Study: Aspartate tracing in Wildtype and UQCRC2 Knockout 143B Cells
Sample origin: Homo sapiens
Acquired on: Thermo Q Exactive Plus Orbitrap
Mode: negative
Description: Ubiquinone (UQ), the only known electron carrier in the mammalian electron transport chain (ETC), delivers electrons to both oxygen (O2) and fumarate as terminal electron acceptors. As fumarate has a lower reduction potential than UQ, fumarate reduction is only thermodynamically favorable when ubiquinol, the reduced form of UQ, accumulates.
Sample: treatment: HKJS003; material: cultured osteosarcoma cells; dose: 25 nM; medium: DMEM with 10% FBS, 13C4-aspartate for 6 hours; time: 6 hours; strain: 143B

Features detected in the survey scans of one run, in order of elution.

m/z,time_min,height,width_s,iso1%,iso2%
189.077,5.10,4.1e4,7,-,-
110.034,5.10,4.1e4,6,-,-
99.018,5.10,3.8e4,16,-,-
127.013,5.10,3.5e4,52,-,-
146.071,5.10,3.0e4,7,-,-
195.905,5.10,2.8e4,13,-,-
150.055,5.10,2.8e4,17,-,-
97.039,5.10,2.7e4,9,-,-
272.018,5.10,2.6e4,23,-,-
312.011,5.13,3.1e4,22,-,-
105.054,5.13,3.1e4,7,-,-
116.933,5.13,2.9e4,23,-,-
180.991,5.13,2.7e4,10,-,-
93.000,5.13,2.6e4,9,-,-
177.091,5.13,2.5e4,20,-,-
355.097,5.15,6.8e4,40,-,-
328.044,5.15,3.1e4,17,-,-
162.959,5.15,2.9e4,15,-,-
214.188,5.15,2.7e4,30,-,-
201.149,5.15,2.7e4,23,-,-
152.034,5.15,2.6e4,16,-,-
290.029,5.15,2.3e4,4,-,-
157.129,5.18,7.5e4,20,-,-
141.018,5.18,3.1e4,22,-,-
286.012,5.18,2.9e4,41,-,-
114.935,5.20,4.2e4,6,-,-
238.869,5.20,3.9e4,41,-,-
168.057,5.20,2.6e4,6,-,-
91.029,5.23,6.6e4,13,-,-
222.043,5.23,5.1e4,12,-,-
93.030,5.23,2.7e4,7,-,-
130.080,5.25,5.9e4,12,-,-
199.037,5.25,5.6e4,10,-,-
91.039,5.25,4.6e4,51,-,-
105.018,5.25,3.8e4,15,-,-
156.138,5.25,3.3e4,13,-,-
120.044,5.25,3.2e4,15,-,-
116.034,5.27,7.9e4,28,-,-
125.899,5.27,5.9e4,9,-,-
254.075,5.27,2.4e4,15,-,-
93.000,5.27,2.3e4,7,-,-
130.094,5.30,1.6e5,36,-,-
194.905,5.30,1.3e5,51,-,-
130.039,5.30,7.0e4,9,-,-
148.050,5.30,6.5e4,10,-,-
95.024,5.30,4.0e4,17,-,-
258.109,5.30,3.5e4,15,-,-
183.065,5.30,3.2e4,15,-,-
179.055,5.30,2.9e4,12,-,-
186.077,5.30,2.8e4,6,-,-
152.034,5.30,2.4e4,10,-,-
204.017,5.30,2.4e4,28,-,-
172.957,5.32,2.0e5,36,-,-
283.163,5.32,1.6e5,20,15,-
188.077,5.32,6.0e4,19,-,-
170.078,5.32,5.5e4,13,-,-
201.087,5.32,3.8e4,15,-,-
140.034,5.32,3.1e4,25,-,-
79.956,5.32,2.7e4,6,-,-
310.129,5.32,2.4e4,51,-,-
84.989,5.32,2.3e4,25,-,-
146.044,5.35,9.7e4,22,-,-
139.006,5.35,8.6e4,17,-,-
317.101,5.35,8.4e4,16,12,37
215.064,5.35,7.6e4,28,-,-
134.035,5.35,4.6e4,12,-,-
136.050,5.35,3.5e4,7,-,-
150.066,5.35,3.3e4,13,-,-
319.130,5.35,3.1e4,16,-,-
166.060,5.35,3.1e4,12,-,-
188.045,5.35,3.0e4,12,-,-
178.902,5.35,2.7e4,6,-,-
159.029,5.35,2.7e4,9,-,-
228.070,5.35,2.6e4,17,-,-
107.933,5.35,2.6e4,28,-,-
215.092,5.35,2.5e4,17,-,-
157.132,5.35,2.4e4,6,-,-
154.946,5.37,1.5e5,28,-,-
159.101,5.37,1.4e5,89,-,-
341.174,5.37,1.3e5,21,-,-
96.968,5.37,8.9e4,52,-,-
125.898,5.37,5.5e4,6,-,-
304.052,5.37,4.9e4,17,-,-
226.083,5.37,4.8e4,16,-,-
105.044,5.37,4.6e4,12,-,-
237.870,5.37,4.5e4,32,-,-
131.083,5.37,4.1e4,36,-,-
192.997,5.37,3.1e4,12,-,-
246.057,5.37,2.7e4,22,-,-
276.044,5.37,2.7e4,9,-,-
211.169,5.37,2.4e4,16,-,-
187.041,5.39,2.0e5,13,-,-
270.975,5.39,5.8e4,14,-,-
288.985,5.39,3.4e4,10,-,-
239.871,5.39,3.0e4,28,-,-
127.896,5.39,2.7e4,20,-,-
232.924,5.39,2.7e4,26,-,-
79.956,5.39,2.6e4,6,-,-
207.138,5.39,2.3e4,10,-,-
116.927,5.42,2.5e5,12,-,-
170.100,5.42,3.7e4,36,-,-
93.000,5.42,3.3e4,17,-,-
330.130,5.42,2.9e4,22,-,-
115.919,5.42,2.9e4,16,-,-
93.030,5.42,2.6e4,19,-,-
528.189,5.42,2.4e4,22,35,45
229.082,5.42,4.5e4,14,-,-
91.027,5.44,1.0e5,19,-,-
157.115,5.44,7.2e4,14,-,-
186.044,5.44,6.5e4,13,-,-
125.899,5.44,5.5e4,6,-,-
108.020,5.44,4.9e4,7,-,-
89.050,5.44,3.7e4,14,-,-
165.054,5.44,3.3e4,25,-,-
195.905,5.44,2.7e4,16,-,-
197.081,5.44,2.5e4,16,-,-
132.866,5.47,2.0e5,6,-,-
123.901,5.47,1.6e5,300,-,-
157.128,5.47,7.0e4,10,-,-
114.935,5.47,4.5e4,13,-,-
258.920,5.47,3.6e4,48,-,-
88.002,5.47,3.1e4,75,-,-
133.086,5.47,2.6e4,13,-,-
172.097,5.47,2.5e4,6,-,-
91.020,5.49,2.4e5,7,-,-
235.039,5.49,7.2e4,13,-,-
240.870,5.49,6.6e4,41,-,-
117.927,5.49,4.2e4,38,-,-
234.871,5.49,3.9e4,32,-,-
195.138,5.49,3.7e4,23,-,-
236.096,5.49,3.2e4,4,-,-
126.091,5.49,2.9e4,32,-,-
179.070,5.49,2.6e4,9,-,-
94.992,5.49,2.5e4,9,-,-
139.006,5.52,7.3e4,14,-,-
198.953,5.52,2.9e4,41,-,-
170.081,5.52,2.8e4,12,-,-
99.080,5.52,2.7e4,13,-,-
179.055,5.52,2.4e4,9,-,-
105.054,5.52,2.4e4,9,-,-
94.036,5.54,2.5e5,62,-,-
129.037,5.54,2.4e5,7,-,-
116.927,5.54,2.3e5,7,-,-
237.133,5.54,2.5e4,25,-,-
157.128,5.56,7.1e4,14,-,-
134.035,5.56,3.4e4,6,-,-
137.939,5.56,3.1e4,16,-,-
72.008,5.56,3.0e4,35,-,-
122.043,5.56,2.6e4,9,-,-
142.094,5.56,2.5e4,13,-,-
281.111,5.59,5.0e4,9,-,-
128.028,5.59,4.7e4,7,-,-
152.001,5.59,4.1e4,14,-,-
173.044,5.59,2.7e4,13,-,-
259.073,5.59,2.4e4,13,-,-
187.106,5.61,3.0e4,19,-,-
111.080,5.61,2.8e4,7,-,-
239.064,5.61,2.7e4,12,-,-
177.091,5.61,2.6e4,6,-,-
150.055,5.61,2.6e4,25,-,-
79.956,5.61,2.6e4,12,-,-
107.035,5.64,2.6e5,13,-,-
218.085,5.64,1.6e5,17,-,-
199.071,5.64,5.1e4,19,-,-
136.050,5.64,5.1e4,10,-,-
125.899,5.64,5.0e4,13,-,-
81.044,5.64,4.5e4,27,-,-
83.049,5.64,3.8e4,65,-,-
124.050,5.64,3.5e4,27,-,-
186.077,5.64,3.3e4,12,-,-
339.060,5.64,2.8e4,16,-,-
317.078,5.66,9.3e4,27,17,-
190.009,5.66,6.5e4,27,-,-
91.029,5.66,5.0e4,13,-,-
368.107,5.66,3.9e4,13,-,-
108.020,5.66,3.8e4,12,-,-
317.044,5.66,2.8e4,14,-,-
388.115,5.66,3.1e4,14,17,-
121.039,5.68,2.4e5,23,-,-
130.081,5.68,6.0e4,10,-,-
168.014,5.68,4.8e4,29,-,-
448.179,5.68,3.2e4,18,-,-
156.110,5.68,2.7e4,39,-,-
164.107,5.68,2.6e4,32,-,-
299.068,5.69,4.9e4,22,-,-
128.038,5.71,1.5e5,19,-,-
165.990,5.71,6.3e4,23,-,-
315.049,5.71,6.1e4,13,-,-
302.060,5.71,4.9e4,10,-,-
209.948,5.71,3.3e4,14,-,-
211.169,5.71,2.8e4,10,-,-
113.096,5.71,2.8e4,9,-,-
130.991,5.71,2.5e4,9,-,-
115.002,5.71,2.4e4,10,-,-
94.036,5.73,2.7e5,22,-,-
130.040,5.73,4.3e4,14,-,-
156.138,5.73,3.8e4,16,-,-
322.068,5.73,3.6e4,14,-,-
186.157,5.73,3.0e4,13,-,-
201.148,5.73,2.4e4,16,-,-
279.047,5.74,2.6e4,16,-,-
87.044,5.76,2.0e5,19,-,-
176.055,5.76,1.2e5,16,-,-
247.994,5.76,6.9e4,21,-,-
133.051,5.76,6.1e4,19,-,-
301.041,5.76,5.5e4,16,-,-
114.935,5.76,4.8e4,13,-,-
162.957,5.76,4.0e4,35,-,-
105.033,5.76,3.9e4,100,-,-
156.102,5.76,3.3e4,33,-,-
94.992,5.76,3.0e4,14,-,-
93.000,5.76,2.9e4,10,-,-
127.050,5.76,2.4e4,6,-,-
101.023,5.78,2.3e5,52,-,-
129.031,5.78,9.6e4,17,-,-
214.188,5.78,2.9e4,26,-,-
140.034,5.78,2.8e4,6,-,-
154.050,5.78,2.7e4,10,-,-
227.960,5.79,1.0e5,17,-,-
295.033,5.80,6.3e4,14,11,-
430.083,5.80,5.2e4,12,-,-
184.097,5.80,3.2e4,65,-,-
214.015,5.80,3.1e4,13,-,-
126.091,5.80,3.0e4,13,-,-
257.077,5.80,2.6e4,9,-,-
234.994,5.80,2.6e4,20,-,-
130.991,5.80,2.4e4,12,-,-
166.086,5.80,2.4e4,17,-,-
490.147,5.81,3.0e4,16,25,-
128.040,5.83,6.4e4,10,-,-
128.018,5.83,5.5e4,7,-,-
125.899,5.83,5.0e4,12,-,-
145.013,5.83,3.7e4,13,-,-
198.112,5.83,2.7e4,9,-,-
267.073,5.83,2.3e4,14,-,-
505.132,5.83,2.3e4,13,-,-
141.091,5.85,2.4e5,207,9,-
100.039,5.85,6.6e4,28,-,-
333.006,5.85,6.0e4,13,-,-
302.000,5.85,5.9e4,27,-,-
114.935,5.85,5.1e4,12,-,-
93.030,5.85,2.7e4,15,-,-
364.037,5.85,2.6e4,16,-,-
370.080,5.85,2.5e4,14,-,-
273.076,5.86,1.2e5,22,10,-
142.065,5.88,3.7e4,12,-,-
136.039,5.88,3.5e4,28,-,-
128.082,5.88,3.2e4,6,-,-
228.986,5.88,2.7e4,16,-,-
565.194,5.88,4.0e4,14,26,-
354.106,5.90,1.2e5,13,17,-
174.039,5.90,7.4e4,16,-,-
157.115,5.90,6.8e4,12,-,-
125.899,5.90,4.2e4,6,-,-
144.073,5.90,4.0e4,48,-,-
153.054,5.90,3.3e4,9,-,-
215.164,5.90,2.8e4,17,-,-
183.065,5.90,2.7e4,16,-,-
288.060,5.93,5.3e4,10,-,-
210.023,5.93,3.0e4,10,-,-
165.054,5.93,2.9e4,28,-,-
116.049,5.95,7.8e4,19,-,-
209.031,5.95,3.2e4,16,-,-
186.157,5.95,3.1e4,19,-,-
127.050,5.95,3.0e4,20,-,-
201.149,5.95,2.9e4,10,-,-
78.965,5.95,2.7e4,9,-,-
130.094,5.97,1.4e5,13,-,-
130.049,5.97,1.0e5,22,-,-
157.128,5.97,6.7e4,12,-,-
157.130,5.97,6.6e4,6,-,-
125.898,5.97,5.8e4,6,-,-
233.021,5.97,5.2e4,9,-,-
108.020,5.97,3.7e4,6,-,-
115.002,5.97,2.9e4,13,-,-
145.061,5.97,2.5e4,10,-,-
251.032,5.97,2.5e4,15,-,-
157.058,5.97,2.4e4,65,-,-
133.086,5.97,2.4e4,17,-,-
141.018,5.97,2.4e4,17,-,-
148.050,6.00,7.1e4,28,-,-
114.018,6.00,6.5e4,145,-,-
244.093,6.00,4.6e4,17,-,-
429.154,6.00,3.7e4,9,34,-
297.070,6.00,3.3e4,10,11,-
149.059,6.00,3.0e4,20,-,-
162.066,6.00,3.0e4,7,-,-
272.049,6.00,2.8e4,10,-,-
124.050,6.00,2.7e4,6,-,-
179.070,6.00,2.4e4,10,-,-
392.126,6.00,6.0e4,12,22,-
116.927,6.02,2.3e5,29,-,-
225.064,6.02,1.7e5,16,14,-
265.057,6.02,5.6e4,8,7,-
241.038,6.02,4.2e4,13,-,-
105.018,6.02,3.8e4,22,-,-
179.055,6.02,3.1e4,12,-,-
201.076,6.02,2.9e4,13,-,-
359.131,6.02,2.9e4,10,-,-
113.034,6.02,2.6e4,12,-,-
178.086,6.02,2.6e4,7,-,-
414.107,6.02,2.5e4,12,-,-
414.170,6.03,1.4e5,16,23,-
94.036,6.05,2.6e5,20,-,-
116.034,6.05,2.2e5,7,-,-
167.106,6.05,4.7e4,147,-,-
114.934,6.05,4.0e4,6,-,-
99.924,6.05,2.7e4,7,-,-
231.023,6.07,1.4e5,17,4,-
157.128,6.07,7.2e4,19,-,-
125.899,6.07,5.8e4,6,-,-
107.933,6.07,3.1e4,32,-,-
126.018,6.10,6.8e4,17,-,-
203.066,6.10,6.5e4,19,-,-
187.106,6.10,2.7e4,23,-,-
139.039,6.10,2.6e4,26,-,-
144.029,6.12,4.6e4,17,-,-
173.056,6.12,4.0e4,26,-,-
70.028,6.12,3.6e4,16,-,-
149.055,6.12,3.1e4,10,-,-
198.113,6.12,2.7e4,25,-,-
97.064,6.12,2.5e4,12,-,-
112.050,6.12,2.4e4,10,-,-
87.044,6.14,1.9e5,57,-,-
256.093,6.14,1.7e5,20,12,-
315.081,6.14,9.2e4,10,14,-
84.044,6.14,7.3e4,17,-,-
125.899,6.14,5.1e4,6,-,-
119.033,6.14,4.5e4,35,-,-
108.020,6.14,4.2e4,7,-,-
208.019,6.14,3.0e4,15,-,-
72.008,6.14,3.0e4,10,-,-
215.092,6.14,2.9e4,20,-,-
357.133,6.15,5.6e4,16,-,-
335.089,6.15,4.1e4,13,-,-
91.021,6.17,2.5e5,51,-,-
115.039,6.17,2.3e5,145,-,-
104.034,6.17,9.3e4,15,-,-
168.026,6.17,7.2e4,17,-,-
165.018,6.17,3.9e4,117,-,-
201.149,6.17,2.9e4,12,-,-
179.070,6.17,2.5e4,28,-,-
109.039,6.19,2.3e5,22,-,-
132.055,6.19,2.0e5,12,-,-
83.024,6.19,1.7e5,10,-,-
145.051,6.19,1.6e5,6,-,-
137.034,6.19,1.2e5,20,-,-
91.029,6.19,1.2e5,6,-,-
148.051,6.19,9.4e4,4,-,-
134.035,6.19,9.0e4,7,-,-
121.051,6.19,8.8e4,6,-,-
130.040,6.19,8.2e4,9,-,-
120.055,6.19,8.2e4,12,-,-
92.024,6.19,7.7e4,9,-,-
118.040,6.19,7.6e4,9,-,-
122.034,6.19,7.3e4,6,-,-
163.061,6.19,7.1e4,32,-,-
105.044,6.19,7.0e4,16,-,-
136.050,6.19,6.5e4,4,-,-
133.051,6.19,5.8e4,6,-,-
82.040,6.19,5.8e4,6,-,-
186.077,6.19,5.6e4,9,-,-
150.066,6.19,5.4e4,9,-,-
95.024,6.19,5.0e4,55,-,-
81.044,6.19,4.7e4,39,-,-
124.050,6.19,4.5e4,10,-,-
108.020,6.19,4.3e4,6,-,-
162.956,6.19,3.9e4,13,-,-
189.077,6.19,3.6e4,7,-,-
125.034,6.19,2.9e4,17,-,-
178.902,6.19,2.8e4,16,-,-
146.035,6.19,2.8e4,6,-,-
184.061,6.19,2.7e4,20,-,-
133.086,6.19,2.4e4,12,-,-
131.034,6.22,7.6e4,22,-,-
195.138,6.22,3.4e4,31,-,-
166.060,6.22,3.0e4,7,-,-
164.107,6.22,2.6e4,25,-,-
157.128,6.24,7.7e4,12,-,-
93.044,6.24,5.2e4,17,-,-
125.899,6.24,4.9e4,7,-,-
189.039,6.24,4.8e4,16,-,-
170.081,6.24,4.4e4,136,-,-
320.010,6.24,3.4e4,13,-,-
88.002,6.24,3.4e4,33,-,-
236.870,6.24,2.7e4,38,-,-
268.071,6.27,2.8e4,24,-,-
99.080,6.27,2.6e4,28,-,-
240.870,6.29,5.9e4,106,-,-
162.958,6.29,4.2e4,19,-,-
156.102,6.29,3.8e4,22,-,-
168.910,6.29,3.7e4,16,-,-
92.927,6.29,3.6e4,32,-,-
78.965,6.29,3.4e4,48,-,-
184.097,6.29,3.1e4,54,-,-
206.046,6.31,1.4e5,54,-,-
157.115,6.31,7.6e4,17,-,-
274.104,6.31,3.7e4,16,-,-
137.939,6.31,3.5e4,60,-,-
79.956,6.31,3.4e4,49,-,-
